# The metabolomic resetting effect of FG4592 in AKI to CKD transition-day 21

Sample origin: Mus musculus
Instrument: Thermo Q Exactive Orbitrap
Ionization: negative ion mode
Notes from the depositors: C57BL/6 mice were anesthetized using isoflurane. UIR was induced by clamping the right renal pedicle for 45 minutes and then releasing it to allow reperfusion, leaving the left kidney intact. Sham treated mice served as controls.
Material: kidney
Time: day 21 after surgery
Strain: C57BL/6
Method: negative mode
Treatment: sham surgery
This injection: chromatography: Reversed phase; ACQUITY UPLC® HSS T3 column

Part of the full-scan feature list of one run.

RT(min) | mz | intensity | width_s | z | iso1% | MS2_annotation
0.51 | 181.071 | 6.6e6 | 3 | 1 | 7 | C6H14O6 [M-H]-
0.51 | 130.086 | 3.6e6 | 5 | 1 | 7 |
0.51 | 134.046 | 2.2e6 | 3 | 1 | 6 | C5H4N5-
0.51 | 114.055 | 2.1e6 | 3 | - | - |
0.51 | 164.071 | 2.0e6 | 6 | 1 | 8 | Phenylalanine, C9H11NO2 [M-H]-
0.51 | 116.070 | 1.8e6 | 3 | 1 | 5 |
0.51 | 142.086 | 9.0e5 | 5 | - | - |
0.51 | 88.039 | 7.5e5 | 3 | - | - |
0.51 | 102.055 | 6.8e5 | 5 | - | - |
0.51 | 148.043 | 6.0e5 | 9 | - | - |
0.54 | 121.028 | 6.8e5 | 18 | - | - |
0.59 | 101.023 | 2.9e6 | 22 | - | - |
0.59 | 116.927 | 2.5e6 | 36 | - | - |
0.59 | 134.893 | 2.0e6 | 38 | - | - |
0.59 | 111.019 | 2.0e6 | 13 | 1 | 5 |
0.59 | 149.046 | 1.0e6 | 20 | 1 | 7 |
0.59 | 136.890 | 6.2e5 | 11 | - | - |
0.64 | 128.034 | 2.9e6 | 27 | 1 | 5 | C5H6NO3-
0.69 | 89.023 | 1.4e6 | 10 | - | - |
0.74 | 111.019 | 1.1e6 | 2 | - | - |
0.79 | 111.019 | 1.1e6 | 4 | - | - |
0.82 | 89.023 | 1.7e6 | 2 | - | - |
0.82 | 135.030 | 1.3e6 | 12 | - | - |
0.83 | 194.905 | 9.6e6 | 34 | - | - |
0.85 | 89.023 | 1.7e6 | 4 | - | - |
0.86 | 195.905 | 1.6e6 | 34 | - | - |
0.90 | 89.023 | 1.7e6 | 1 | - | - |
0.92 | 111.019 | 9.5e5 | 9 | - | - |
1.06 | 272.884 | 1.7e6 | 34 | - | - |
1.08 | 89.023 | 1.7e6 | 2 | - | - |
1.14 | 175.024 | 4.5e6 | 4 | 1 | 7 | Tricarballylic acid, C6H8O6 [M-H]-
1.14 | 205.035 | 2.4e6 | 4 | 1 | 7 | C7H9O7-
1.14 | 157.013 | 1.0e6 | 4 | 1 | 6 |
1.14 | 129.018 | 7.0e5 | 6 | 1 | 5 |
1.15 | 191.019 | 5.8e6 | 5 | 1 | 6 | C6H7O7-
1.15 | 266.901 | 2.0e6 | 3 | - | - |
1.15 | 210.991 | 1.9e6 | 5 | 1 | 5 | C5H7O7S-
1.15 | 275.018 | 1.4e6 | 3 | - | - |
1.15 | 273.002 | 1.2e6 | 4 | 1 | 7 |
1.15 | 284.912 | 9.5e5 | 4 | - | - |
1.15 | 166.974 | 9.5e5 | 4 | - | - | C3H4O6P-
1.15 | 117.018 | 6.3e5 | 7 | - | - |
1.17 | 184.985 | 2.4e6 | 5 | - | - |
1.20 | 322.079 | 1.0e6 | 6 | - | - |
1.23 | 133.013 | 4.3e7 | 6 | 1 | 5 |
1.23 | 96.959 | 1.1e7 | 6 | - | - |
1.23 | 194.927 | 6.3e6 | 5 | - | - |
1.23 | 115.002 | 5.5e6 | 6 | 1 | 5 |
1.23 | 259.023 | 3.5e6 | 6 | - | - |
1.23 | 147.029 | 3.3e6 | 6 | - | - |
1.23 | 89.023 | 2.0e6 | 16 | - | - |
1.23 | 103.039 | 1.7e6 | 54 | - | - | C4H7O3-
1.23 | 311.002 | 1.3e6 | 6 | - | - |
1.23 | 111.019 | 7.5e5 | 41 | - | - |
1.23 | 170.942 | 7.3e5 | 4 | - | - |
1.23 | 168.980 | 6.8e5 | 6 | - | - |
1.23 | 429.029 | 6.2e5 | 6 | - | - |
1.25 | 128.034 | 2.4e6 | 20 | - | - | C5H6NO3-
1.25 | 229.012 | 2.3e6 | 6 | - | - |
1.25 | 300.049 | 1.6e6 | 7 | - | - |
1.25 | 171.006 | 8.4e5 | 6 | - | - |
1.27 | 194.946 | 8.8e7 | 6 | - | - |
1.27 | 96.968 | 8.0e7 | 4 | - | - |
1.27 | 176.935 | 5.1e7 | 4 | - | - |
1.27 | 110.984 | 1.1e7 | 6 | - | - |
1.27 | 298.070 | 9.7e6 | 6 | - | - |
1.27 | 210.910 | 1.3e6 | 6 | - | - |
1.27 | 629.137 | 8.4e5 | 6 | - | - |
1.27 | 218.067 | 6.8e5 | 6 | - | - | C8H12NO6-
1.27 | 98.972 | 6.0e5 | 4 | - | - |
1.30 | 241.060 | 1.4e7 | 6 | 1 | 6 |
1.30 | 196.894 | 3.8e6 | 6 | - | - |
1.30 | 339.037 | 3.6e6 | 6 | - | - |
1.30 | 189.051 | 8.4e5 | 6 | - | - |
1.32 | 146.045 | 1.5e8 | 6 | 1 | 6 | C5H8NO4-
1.32 | 132.029 | 1.0e8 | 6 | 1 | 4 |
1.32 | 193.035 | 3.4e7 | 6 | 1 | 6 |
1.32 | 128.034 | 1.5e7 | 6 | - | - | C5H6NO3-
1.32 | 300.040 | 6.7e6 | 6 | - | - |
1.32 | 244.023 | 4.9e6 | 4 | - | - |
1.32 | 140.011 | 3.5e6 | 6 | - | - |
1.32 | 289.116 | 3.4e6 | 6 | - | - | C10H18N4O6 [M-H]-
1.32 | 230.007 | 2.9e6 | 4 | - | - |
1.32 | 250.057 | 2.7e6 | 6 | - | - |
1.32 | 228.064 | 1.9e6 | 4 | - | - |
1.32 | 505.989 | 1.7e6 | 6 | - | - |
1.32 | 102.055 | 1.6e6 | 4 | - | - |
1.32 | 160.061 | 1.3e6 | 6 | - | - |
1.32 | 280.036 | 1.2e6 | 4 | - | - |
1.32 | 131.034 | 9.5e5 | 10 | - | - |
1.32 | 203.067 | 9.2e5 | 6 | - | - |
1.32 | 280.068 | 8.8e5 | 8 | - | - |
1.32 | 258.039 | 8.2e5 | 6 | - | - |
1.32 | 288.121 | 7.6e5 | 6 | - | - |
1.32 | 333.060 | 6.8e5 | 4 | - | - |
1.32 | 321.095 | 6.3e5 | 4 | - | - |
1.32 | 176.056 | 6.0e5 | 4 | - | - |
1.35 | 195.050 | 2.2e8 | 6 | 1 | 7 |
1.35 | 399.096 | 8.8e6 | 4 | - | - |
1.35 | 308.099 | 4.2e6 | 5 | 1 | 11 |
1.35 | 387.118 | 3.1e6 | 7 | 1 | 16 | C12H24N2O10P-
1.35 | 168.042 | 2.9e6 | 6 | - | - | C4H11NO4P-
1.35 | 294.084 | 2.5e6 | 6 | - | - |
1.35 | 253.057 | 2.4e6 | 4 | - | - |
1.35 | 264.073 | 2.1e6 | 6 | - | - |
1.35 | 105.018 | 1.7e6 | 7 | - | - |
1.35 | 218.035 | 1.6e6 | 4 | - | - |
1.35 | 132.945 | 1.6e6 | 6 | - | - |
1.35 | 209.030 | 1.5e6 | 6 | - | - |
1.35 | 324.094 | 1.5e6 | 4 | - | - | C11H18NO10-
1.35 | 177.040 | 1.2e6 | 7 | - | - |
1.35 | 389.095 | 1.1e6 | 6 | - | - |
1.35 | 413.034 | 8.3e5 | 6 | - | - |
1.35 | 309.064 | 7.0e5 | 4 | - | - |
1.35 | 175.024 | 6.9e5 | 10 | - | - |
1.35 | 113.023 | 6.7e5 | 7 | - | - |
1.37 | 165.039 | 2.7e7 | 4 | 1 | 5 | C5H9O6-
1.37 | 134.893 | 2.3e7 | 5 | - | - |
1.37 | 278.089 | 4.4e6 | 5 | 1 | 12 | C10H16NO8-
1.37 | 191.019 | 3.7e6 | 10 | 1 | 7 |
1.37 | 253.050 | 2.8e6 | 5 | - | - |
1.37 | 122.974 | 1.6e6 | 7 | - | - |
1.37 | 199.969 | 1.5e6 | 5 | - | - |
1.37 | 163.024 | 9.7e5 | 5 | - | - |
1.39 | 187.041 | 3.1e7 | 4 | 1 | 7 |
1.39 | 243.968 | 1.2e6 | 6 | - | - |
1.41 | 89.023 | 1.8e8 | 7 | 1 | 4 |
1.41 | 239.017 | 2.3e7 | 4 | - | - | Cystine, C6H12N2O4S2 [M-H]-
1.41 | 269.088 | 7.2e6 | 5 | - | - |
1.41 | 215.032 | 5.2e6 | 4 | - | - |
1.41 | 356.099 | 5.0e6 | 6 | - | - | C15H18NO9-
1.41 | 252.055 | 4.8e6 | 6 | - | - |
1.41 | 129.018 | 2.1e6 | 10 | 1 | 10 |
1.41 | 241.012 | 2.1e6 | 4 | - | - |
1.41 | 217.030 | 1.9e6 | 4 | - | - |
1.41 | 321.131 | 1.9e6 | 6 | - | - |
1.41 | 120.011 | 1.2e6 | 6 | - | - |
1.41 | 217.119 | 7.5e5 | 4 | - | - |
1.44 | 124.006 | 2.0e8 | 4 | 1 | 2 |
1.44 | 225.061 | 3.2e7 | 7 | 1 | 8 |
1.44 | 104.034 | 2.6e7 | 5 | 1 | 3 |
1.44 | 131.045 | 7.0e6 | 4 | - | - |
1.44 | 185.021 | 2.7e6 | 5 | - | - |
1.44 | 284.099 | 2.4e6 | 4 | - | - |
1.44 | 266.089 | 2.1e6 | 5 | - | - |
1.46 | 145.061 | 3.6e7 | 5 | - | - |
1.46 | 286.061 | 9.4e6 | 5 | - | - | C8H16NO8S-
1.46 | 191.994 | 8.5e6 | 4 | - | - |
1.46 | 172.022 | 2.7e6 | 4 | - | - |
1.46 | 88.039 | 1.8e6 | 7 | - | - |
1.46 | 236.078 | 1.6e6 | 5 | - | - |
1.46 | 161.092 | 1.1e6 | 7 | - | - |
1.46 | 307.115 | 9.3e5 | 7 | - | - |
1.46 | 201.038 | 6.2e5 | 5 | - | - |
1.46 | 231.059 | 5.9e5 | 5 | - | - |
1.46 | 260.126 | 5.9e5 | 5 | - | - |
1.48 | 128.034 | 4.2e7 | 4 | 1 | 6 |
1.48 | 118.050 | 2.6e7 | 5 | - | - |
1.48 | 186.038 | 1.3e7 | 4 | - | - |
1.48 | 196.022 | 8.9e6 | 4 | - | - |
1.48 | 213.049 | 5.4e6 | 5 | - | - |
1.48 | 256.050 | 3.9e6 | 5 | - | - | C7H14NO7S-
1.48 | 157.011 | 2.9e6 | 7 | 1 | 4 |
1.48 | 103.039 | 2.7e6 | 37 | - | - | C4H7O3-
1.48 | 202.012 | 2.7e6 | 4 | - | - |
1.48 | 211.996 | 2.0e6 | 4 | - | - |
1.48 | 229.023 | 1.7e6 | 7 | - | - |
1.48 | 325.162 | 1.2e6 | 7 | - | - |
1.48 | 307.152 | 9.3e5 | 13 | - | - |
1.48 | 130.086 | 6.5e5 | 25 | - | - |
1.48 | 229.081 | 5.9e5 | 8 | - | - |
1.50 | 112.984 | 3.8e7 | 7 | 1 | 2 |
1.50 | 179.055 | 1.8e7 | 8 | 1 | 7 |
1.50 | 145.097 | 5.9e6 | 10 | 1 | 7 |
1.50 | 180.972 | 4.0e6 | 7 | 1 | 4 |
1.50 | 101.023 | 3.9e6 | 10 | 1 | 5 |
1.50 | 248.961 | 3.6e6 | 7 | - | - |
1.50 | 332.923 | 2.9e6 | 7 | - | - |
1.50 | 161.045 | 2.9e6 | 7 | 1 | 6 |
1.50 | 213.085 | 2.6e6 | 7 | - | - |
1.50 | 119.034 | 2.3e6 | 11 | - | - |
1.50 | 181.071 | 2.1e6 | 7 | 1 | 6 |
1.50 | 484.872 | 1.2e6 | 5 | - | - |
1.50 | 316.948 | 1.2e6 | 5 | - | - |
1.50 | 143.034 | 1.0e6 | 7 | - | - |
1.50 | 206.103 | 1.0e6 | 5 | - | - | C8H16NO5-
1.50 | 400.910 | 1.0e6 | 4 | - | - |
1.50 | 87.007 | 9.9e5 | 40 | - | - |
1.50 | 172.985 | 9.7e5 | 7 | - | - |
1.50 | 199.070 | 6.8e5 | 7 | - | - |
1.50 | 174.088 | 6.1e5 | 4 | - | - |
1.53 | 128.958 | 2.2e7 | 8 | 1 | 2 |
1.53 | 264.935 | 6.4e6 | 7 | 1 | 4 |
1.53 | 280.909 | 5.6e6 | 5 | - | - |
1.53 | 348.897 | 4.6e6 | 5 | 1 | 6 |
1.53 | 196.947 | 4.3e6 | 5 | - | - |
1.53 | 364.870 | 3.8e6 | 5 | - | - |
1.53 | 296.883 | 2.5e6 | 5 | - | - |
1.53 | 432.858 | 2.4e6 | 5 | - | - |
1.53 | 416.884 | 2.0e6 | 5 | - | - |
